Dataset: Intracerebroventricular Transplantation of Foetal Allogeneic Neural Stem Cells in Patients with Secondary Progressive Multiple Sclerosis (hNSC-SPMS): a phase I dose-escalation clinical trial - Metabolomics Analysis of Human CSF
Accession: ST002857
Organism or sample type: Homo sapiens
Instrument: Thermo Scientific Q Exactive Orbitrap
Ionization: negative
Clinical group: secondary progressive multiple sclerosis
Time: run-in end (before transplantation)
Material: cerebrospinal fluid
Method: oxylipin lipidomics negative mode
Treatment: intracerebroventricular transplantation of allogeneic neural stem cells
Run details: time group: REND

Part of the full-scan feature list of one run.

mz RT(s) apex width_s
419.0510 218 3.6e4 5
223.1332 218 3.4e4 3
481.2724 218 2.1e4 2
437.2908 218 5.0e4 3
513.2837 218 4.3e4 3
204.9400 219 2.6e4 23
198.9410 219 2.1e4 21
167.0192 219 1.2e5 3
187.0968 219 1.1e5 22
449.1503 219 8.2e4 3
150.0118 219 4.6e4 4
150.9878 219 3.1e4 3
225.1128 220 5.9e4 3
118.9256 220 5.2e4 7
286.0647 220 4.8e4 2
505.2082 220 4.6e4 2
251.1289 220 4.4e4 2
287.0618 220 3.9e4 3
108.0441 220 3.3e4 56
154.0623 220 2.0e4 3
239.1285 220 2.2e5 2
581.2407 220 1.5e5 3
605.2386 220 9.8e4 2
283.1089 220 4.6e4 2
253.1349 220 4.3e4 2
307.1167 220 3.9e4 2
249.1533 220 2.8e4 11
167.1432 220 2.3e4 3
401.2543 220 2.3e4 5
603.2229 220 2.2e4 2
223.1203 220 2.1e4 12
222.6788 221 1.1e5 3
269.1313 221 5.2e4 5
118.9256 222 5.0e4 21
451.0225 222 3.4e4 2
516.2944 222 8.1e4 2
475.2678 222 6.6e4 2
453.2860 222 6.2e4 2
443.2565 222 3.3e4 1
423.1927 222 2.1e4 49
